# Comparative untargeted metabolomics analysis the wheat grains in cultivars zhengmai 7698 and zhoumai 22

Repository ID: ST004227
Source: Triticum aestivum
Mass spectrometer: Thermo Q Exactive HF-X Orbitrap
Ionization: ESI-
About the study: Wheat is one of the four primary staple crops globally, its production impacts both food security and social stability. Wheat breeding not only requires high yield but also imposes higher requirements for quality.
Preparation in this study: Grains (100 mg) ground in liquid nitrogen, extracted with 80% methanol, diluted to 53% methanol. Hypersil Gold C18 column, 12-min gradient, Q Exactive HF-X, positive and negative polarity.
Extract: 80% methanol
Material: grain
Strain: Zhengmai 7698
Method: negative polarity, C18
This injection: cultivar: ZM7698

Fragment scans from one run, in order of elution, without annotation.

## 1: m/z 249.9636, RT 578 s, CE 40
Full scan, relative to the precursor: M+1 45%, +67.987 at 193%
mz_values = np.array([60.0125,112.9845,113.9880,205.1620,214.1304,214.1557,232.7843])
intensity_values = np.array([3.32,100.00,93.02,5.56,55.03,9.43,4.29])

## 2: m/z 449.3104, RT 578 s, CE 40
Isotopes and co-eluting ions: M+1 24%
mz_values = np.array([144.9756,146.9617,159.0082,170.9250,213.9121,301.0082,335.3365,381.3385])
intensity_values = np.array([6.13,9.16,7.12,6.40,100.00,19.87,25.71,59.72])

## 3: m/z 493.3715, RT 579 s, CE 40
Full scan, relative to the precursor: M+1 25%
mz_values = np.array([65.8992,109.0654,112.9852,126.8621,174.9563,300.9975,449.3072])
intensity_values = np.array([20.43,25.77,38.22,24.42,25.74,100.00,22.99])

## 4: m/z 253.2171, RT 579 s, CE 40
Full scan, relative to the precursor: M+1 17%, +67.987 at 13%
mz_values = np.array([59.0126,59.0297,125.0851,166.9929,185.0036,204.9906,232.9825,233.0086,253.2174])
intensity_values = np.array([1.28,1.29,1.23,2.62,2.08,2.77,6.95,1.99,100.00])

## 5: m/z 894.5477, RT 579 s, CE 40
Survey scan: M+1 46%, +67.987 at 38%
mz_values = np.array([106.0930,112.9853,300.9826,301.0511,485.3243,503.1488,600.5142,710.9975,711.1413])
intensity_values = np.array([9.53,23.07,100.00,10.25,10.93,9.95,10.88,19.84,21.12])

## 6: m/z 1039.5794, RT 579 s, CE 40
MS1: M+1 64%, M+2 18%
mz_values = np.array([175.0766,190.1011,221.1204,247.1735,291.1636,300.9720,301.0120,726.5893,993.1500,1039.5797])
intensity_values = np.array([17.77,25.32,9.95,30.42,26.10,14.93,15.39,9.52,8.50,100.00])

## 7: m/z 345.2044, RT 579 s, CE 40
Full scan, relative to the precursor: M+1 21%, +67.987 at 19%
mz_values = np.array([141.0365,228.9922,231.9932,237.7262,264.9919,277.1679,277.2174,300.9830,325.0123,345.2044])
intensity_values = np.array([2.54,3.08,2.52,3.76,4.18,3.21,100.00,8.51,3.05,63.04])

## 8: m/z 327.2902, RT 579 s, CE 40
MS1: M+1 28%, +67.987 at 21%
mz_values = np.array([102.9486,146.9394,215.0362,215.0564,218.9890,238.9968,281.2869,300.9909,307.0089,327.2906])
intensity_values = np.array([4.97,5.63,27.03,2.10,2.32,2.35,3.14,7.43,2.06,100.00])

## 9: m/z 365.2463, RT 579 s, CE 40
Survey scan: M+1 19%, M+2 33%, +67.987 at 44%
mz_values = np.array([132.9813,160.9749,214.9984,215.0350,215.0678,228.9659,251.2424,297.2437,301.0023,324.9987])
intensity_values = np.array([17.47,30.10,10.60,28.76,6.00,13.64,16.03,100.00,14.00,7.61])

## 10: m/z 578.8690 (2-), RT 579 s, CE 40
mz_values = np.array([102.9556,112.9845,170.9447,214.1234,214.1493,238.9315,293.2541,300.9739,306.9191,374.9139])
intensity_values = np.array([100.00,29.96,10.64,16.41,59.08,41.63,10.53,12.77,46.04,12.85])

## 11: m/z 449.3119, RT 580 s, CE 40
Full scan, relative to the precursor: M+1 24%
mz_values = np.array([80.0747,174.9566,176.9618,300.9971,335.3355,370.7471,381.3372,429.0124,445.0179])
intensity_values = np.array([10.78,16.76,14.21,100.00,17.32,10.30,83.40,10.80,12.59])

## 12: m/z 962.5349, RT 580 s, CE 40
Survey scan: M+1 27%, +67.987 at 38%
mz_values = np.array([83.9383,193.7836,294.8544,300.9831,709.9802,892.5895])
intensity_values = np.array([14.40,13.16,12.66,100.00,29.98,14.98])

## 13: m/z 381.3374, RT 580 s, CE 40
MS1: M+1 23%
mz_values = np.array([146.9594,174.9557,176.9601,214.8992,214.9261,300.9870,335.3322,340.9830,360.9928,381.3379])
intensity_values = np.array([1.36,2.70,1.81,5.85,5.85,4.29,30.98,2.16,1.42,100.00])

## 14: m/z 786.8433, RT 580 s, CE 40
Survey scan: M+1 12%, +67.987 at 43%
mz_values = np.array([58.0276,300.9677,301.0089,571.4246,702.4844])
intensity_values = np.array([23.13,55.27,100.00,31.98,30.69])

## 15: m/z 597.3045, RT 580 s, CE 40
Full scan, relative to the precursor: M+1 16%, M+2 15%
mz_values = np.array([78.9579,97.9371,152.9951,186.7938,241.0132,281.2488,300.9708,301.0154,510.8842,597.3053])
intensity_values = np.array([33.69,5.91,58.40,5.94,14.21,48.05,27.59,19.46,6.57,100.00])

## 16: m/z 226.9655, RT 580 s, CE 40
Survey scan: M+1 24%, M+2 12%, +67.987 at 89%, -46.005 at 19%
mz_values = np.array([86.9936,114.9875,130.9826,142.9931,158.9778,162.9997,178.9945,206.9898,214.1401,214.1656])
intensity_values = np.array([9.09,12.24,70.02,9.10,100.00,9.34,8.16,7.35,9.78,28.98])

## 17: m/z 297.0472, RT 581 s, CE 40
mz_values = np.array([132.9811,149.0091,160.9775,228.9913,251.2380,256.9879,264.9871,276.9924,279.2361,297.0483])
intensity_values = np.array([5.93,16.89,11.10,9.80,100.00,12.68,6.66,4.94,6.89,36.18])

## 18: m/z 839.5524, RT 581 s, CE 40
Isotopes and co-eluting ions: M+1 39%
mz_values = np.array([87.9016,154.9124,181.0721,287.7534,300.9753,301.0197,458.8433,694.2410])
intensity_values = np.array([31.20,27.91,33.33,30.81,100.00,53.61,31.01,30.74])

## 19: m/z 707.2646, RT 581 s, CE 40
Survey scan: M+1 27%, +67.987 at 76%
mz_values = np.array([106.9915,182.1237,301.0013,407.4897,571.2967])
intensity_values = np.array([15.30,16.60,100.00,18.35,29.44])

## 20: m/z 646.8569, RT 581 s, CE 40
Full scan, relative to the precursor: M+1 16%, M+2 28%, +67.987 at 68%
mz_values = np.array([216.1586,216.1849,301.0018,306.0144,522.8969])
intensity_values = np.array([100.00,36.11,26.54,13.07,17.13])

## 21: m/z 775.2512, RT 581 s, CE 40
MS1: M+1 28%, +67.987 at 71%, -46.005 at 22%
mz_values = np.array([152.8894,290.9027,300.9732,301.0071,490.4143])
intensity_values = np.array([45.26,43.38,69.09,100.00,44.60])

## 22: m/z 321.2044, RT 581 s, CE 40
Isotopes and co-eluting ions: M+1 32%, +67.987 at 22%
mz_values = np.array([195.8688,215.0309,234.9468,240.9917,252.9922,253.1898,253.2172,254.9888,300.9943,321.2053])
intensity_values = np.array([3.33,39.26,3.60,5.85,7.45,5.19,100.00,5.08,19.64,63.43])

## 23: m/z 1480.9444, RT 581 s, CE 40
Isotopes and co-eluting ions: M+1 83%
mz_values = np.array([104.1433,255.2324,300.9384,300.9963,301.0535,480.3095,716.8137,717.0585,720.6870,1092.7523])
intensity_values = np.array([18.35,38.38,24.58,100.00,15.89,48.90,16.04,19.30,17.00,17.71])

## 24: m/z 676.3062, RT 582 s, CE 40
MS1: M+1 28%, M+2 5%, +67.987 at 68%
mz_values = np.array([94.0012,112.9845,153.9725,180.9743,250.3001,300.9790,301.0214,513.1367,517.5870])
intensity_values = np.array([7.04,100.00,7.23,10.47,7.78,52.59,15.95,8.11,8.36])

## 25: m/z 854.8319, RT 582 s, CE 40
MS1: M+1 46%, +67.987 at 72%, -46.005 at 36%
mz_values = np.array([92.0050,214.8169,300.9828,597.2092])
intensity_values = np.array([20.51,17.79,100.00,21.74])

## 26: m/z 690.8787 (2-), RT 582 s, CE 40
mz_values = np.array([139.3476,171.1017,255.2331,300.9782,397.4680,710.7407,710.8737,969.3891,1315.0979,1341.3174])
intensity_values = np.array([17.04,22.77,27.25,100.00,16.78,39.06,24.28,16.75,19.57,19.34])

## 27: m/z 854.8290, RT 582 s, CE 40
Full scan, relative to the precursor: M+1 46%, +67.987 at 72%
mz_values = np.array([300.9956,314.7460,453.4962,468.4946,563.9115,615.0082,711.7579])
intensity_values = np.array([100.00,10.18,9.26,9.66,11.92,9.86,30.81])

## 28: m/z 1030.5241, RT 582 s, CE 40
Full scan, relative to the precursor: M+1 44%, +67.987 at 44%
mz_values = np.array([138.0173,300.9731,301.0176,503.0790,542.0735,712.2063])
intensity_values = np.array([15.03,100.00,52.88,16.24,17.33,47.09])

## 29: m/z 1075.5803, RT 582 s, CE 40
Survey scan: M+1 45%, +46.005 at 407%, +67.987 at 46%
mz_values = np.array([120.1433,134.8967,158.8569,300.9977,349.9921,533.7910,571.0375,660.5410,691.8848,710.8019])
intensity_values = np.array([12.94,13.53,13.75,100.00,12.21,17.43,16.78,17.66,14.23,33.72])

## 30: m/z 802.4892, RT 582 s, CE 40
mz_values = np.array([115.0809,263.2716,300.9632,300.9968,320.7857,332.7910,366.9149])
intensity_values = np.array([18.53,19.79,23.73,100.00,19.59,22.12,25.02])

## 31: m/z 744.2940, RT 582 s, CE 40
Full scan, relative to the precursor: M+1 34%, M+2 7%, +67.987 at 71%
mz_values = np.array([112.9854,159.0575,162.1254,233.0861,281.2495,300.9767,411.8004,709.7261])
intensity_values = np.array([60.60,18.70,17.72,17.79,39.65,100.00,16.27,49.39])

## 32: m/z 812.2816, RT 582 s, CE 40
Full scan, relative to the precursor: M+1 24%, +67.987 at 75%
mz_values = np.array([112.9770,112.9856,300.9685,301.0126,685.5339,709.8116,709.9435])
intensity_values = np.array([20.63,58.11,89.84,100.00,28.81,45.90,45.48])

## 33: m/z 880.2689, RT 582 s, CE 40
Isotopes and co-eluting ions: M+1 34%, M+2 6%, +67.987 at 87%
mz_values = np.array([112.9854,301.0039,339.3826,801.4257])
intensity_values = np.array([48.71,100.00,33.98,34.96])

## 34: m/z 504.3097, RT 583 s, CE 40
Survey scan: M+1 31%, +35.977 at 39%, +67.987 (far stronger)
mz_values = np.array([50.0708,78.9585,152.9952,224.0710,279.2331,300.9950,387.7951,504.3113])
intensity_values = np.array([2.75,10.96,2.79,6.01,100.00,21.39,3.31,56.20])

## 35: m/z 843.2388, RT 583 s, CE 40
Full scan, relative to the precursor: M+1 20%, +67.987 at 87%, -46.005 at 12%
mz_values = np.array([210.1178,300.9678,301.0103,420.1618,710.5292])
intensity_values = np.array([21.90,66.85,100.00,22.63,48.41])

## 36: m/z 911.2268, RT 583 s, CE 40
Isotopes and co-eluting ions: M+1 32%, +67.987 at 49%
mz_values = np.array([102.8728,244.2038,300.9828,432.0908,641.7657,710.8772,721.6437,768.6040])
intensity_values = np.array([12.67,11.76,100.00,12.13,10.57,27.03,10.47,12.01])

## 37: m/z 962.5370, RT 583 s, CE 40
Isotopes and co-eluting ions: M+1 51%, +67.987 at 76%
mz_values = np.array([112.9857,300.9651,301.0176,643.6938])
intensity_values = np.array([47.58,86.38,100.00,47.90])

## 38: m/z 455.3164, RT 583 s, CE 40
mz_values = np.array([109.0648,112.9845,114.9902,182.9782,248.9627,250.9693,300.9944,301.2589,411.3301,455.3217])
intensity_values = np.array([99.02,80.96,37.57,13.48,20.79,32.42,59.57,27.59,12.63,100.00])

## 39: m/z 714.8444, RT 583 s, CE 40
mz_values = np.array([78.9578,140.0123,152.9966,196.0398,255.2048,255.2329,279.2330,300.9807,452.2821,710.5492])
intensity_values = np.array([13.44,5.11,11.92,3.82,4.06,100.00,68.85,18.60,4.64,6.46])

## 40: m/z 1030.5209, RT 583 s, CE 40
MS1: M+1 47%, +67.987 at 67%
mz_values = np.array([98.9068,158.8949,247.2655,300.9898,352.2520,600.3067,607.0189,711.4959,735.1155,889.9296])
intensity_values = np.array([15.95,15.69,19.73,100.00,18.73,19.08,16.93,29.00,16.05,16.56])

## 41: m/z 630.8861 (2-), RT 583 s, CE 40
mz_values = np.array([112.9843,125.5802,131.1179,152.9942,215.0851,279.2318,300.9844,846.8090])
intensity_values = np.array([14.61,10.57,10.05,11.04,100.00,31.86,35.25,10.22])

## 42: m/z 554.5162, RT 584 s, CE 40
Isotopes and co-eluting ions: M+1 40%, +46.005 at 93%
mz_values = np.array([158.9845,254.2512,255.2337,267.2361,280.2679,296.2632,298.2786,300.9971,310.2788,554.5154])
intensity_values = np.array([4.77,7.54,26.25,19.85,8.21,15.09,18.19,42.75,17.93,100.00])

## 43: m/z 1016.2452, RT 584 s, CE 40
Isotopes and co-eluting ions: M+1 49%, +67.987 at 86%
mz_values = np.array([137.1638,168.8540,246.9422,300.9962,709.8754,970.4508])
intensity_values = np.array([12.77,12.42,11.03,100.00,29.91,11.49])

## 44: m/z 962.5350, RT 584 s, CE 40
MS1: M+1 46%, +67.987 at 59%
mz_values = np.array([91.0183,112.9850,158.9646,184.9005,231.8038,300.9899,545.9806,957.2509])
intensity_values = np.array([12.72,17.86,12.84,13.28,11.84,100.00,12.96,14.38])

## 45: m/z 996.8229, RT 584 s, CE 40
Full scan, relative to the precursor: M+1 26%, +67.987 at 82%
mz_values = np.array([167.1284,272.8483,300.9814,544.7872,592.0527,710.0145])
intensity_values = np.array([10.80,11.15,100.00,12.67,13.33,35.96])

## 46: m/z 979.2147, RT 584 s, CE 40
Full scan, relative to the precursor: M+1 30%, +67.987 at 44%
mz_values = np.array([300.9766,301.0186,309.6925,352.2117,369.3899,483.2825,620.7666,702.3036,822.6365,865.1512])
intensity_values = np.array([100.00,32.18,23.79,22.52,21.13,26.68,22.60,25.88,25.95,25.73])

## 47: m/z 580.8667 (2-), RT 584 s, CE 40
mz_values = np.array([104.9453,104.9526,112.9857,152.9950,240.9321,300.9830,308.9176,376.9095,493.3328,710.7084])
intensity_values = np.array([8.34,44.31,19.14,100.00,21.29,39.97,30.08,9.14,26.61,9.38])

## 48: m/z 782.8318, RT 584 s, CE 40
mz_values = np.array([127.1563,255.2341,279.2381,287.2228,300.9672,301.0352,327.1983,394.0025])
intensity_values = np.array([34.01,46.92,91.02,35.25,100.00,43.63,31.98,38.33])

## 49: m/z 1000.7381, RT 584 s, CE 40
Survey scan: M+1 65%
mz_values = np.array([78.9581,159.0326,279.2328,300.9959,436.0852,1000.7451])
intensity_values = np.array([19.90,11.91,100.00,50.63,11.66,66.65])

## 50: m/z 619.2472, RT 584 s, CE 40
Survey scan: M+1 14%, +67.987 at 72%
mz_values = np.array([213.9742,214.0001,255.2346,279.2370,301.0016,483.2792])
intensity_values = np.array([100.00,18.96,11.67,7.70,29.79,17.40])

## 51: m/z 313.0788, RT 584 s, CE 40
mz_values = np.array([74.9898,91.0209,93.0009,146.9617,174.9561,176.9610,252.9907,264.9883,272.9967,300.9880])
intensity_values = np.array([21.51,100.00,10.78,13.57,13.83,19.58,22.46,16.11,14.92,82.62])

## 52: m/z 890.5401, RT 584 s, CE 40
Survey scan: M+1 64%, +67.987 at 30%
mz_values = np.array([89.8837,99.0792,163.0117,233.2729,300.9868,301.0458,510.3185,845.0927])
intensity_values = np.array([27.78,23.74,26.88,22.01,100.00,34.99,31.45,27.69])

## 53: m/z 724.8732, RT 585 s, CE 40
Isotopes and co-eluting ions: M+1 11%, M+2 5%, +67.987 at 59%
mz_values = np.array([112.9855,270.0733,300.9711,301.0024,316.9507,490.2519])
intensity_values = np.array([100.00,36.91,37.94,58.98,42.46,39.62])

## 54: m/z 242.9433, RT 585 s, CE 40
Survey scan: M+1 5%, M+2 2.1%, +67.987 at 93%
mz_values = np.array([118.9651,146.9602,160.9758,174.9553])
intensity_values = np.array([15.22,70.51,3.71,100.00])

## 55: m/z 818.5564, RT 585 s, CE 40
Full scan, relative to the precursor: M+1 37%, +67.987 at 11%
mz_values = np.array([209.1414,279.2365,300.9902,400.7447,709.8753,807.5994])
intensity_values = np.array([13.01,13.62,100.00,11.78,25.54,12.57])

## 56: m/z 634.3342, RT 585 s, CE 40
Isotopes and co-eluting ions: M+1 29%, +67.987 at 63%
mz_values = np.array([79.8864,112.9859,156.1686,300.9768,301.0177])
intensity_values = np.array([15.48,55.91,15.50,100.00,23.25])

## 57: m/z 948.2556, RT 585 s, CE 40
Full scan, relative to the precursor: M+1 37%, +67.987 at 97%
mz_values = np.array([74.0226,300.9840,304.1437,342.6960,746.9317])
intensity_values = np.array([20.57,100.00,21.47,23.13,28.03])

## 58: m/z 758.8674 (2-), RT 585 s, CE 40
mz_values = np.array([168.0429,213.5885,255.2333,271.2286,277.2157,279.2336,295.2281,300.9856,763.1547,1369.7972])
intensity_values = np.array([6.28,100.00,19.40,14.56,6.92,52.59,28.37,24.39,5.97,7.77])

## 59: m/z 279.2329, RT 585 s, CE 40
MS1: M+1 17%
mz_values = np.array([59.0127,218.9886,259.0017,261.2238,279.2328])
intensity_values = np.array([0.51,0.55,0.56,0.55,100.00])

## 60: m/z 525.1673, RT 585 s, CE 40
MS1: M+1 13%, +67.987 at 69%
mz_values = np.array([60.0809,112.9846,180.9736,253.2174,301.0092,321.2037])
intensity_values = np.array([7.55,100.00,10.97,51.12,26.76,63.96])
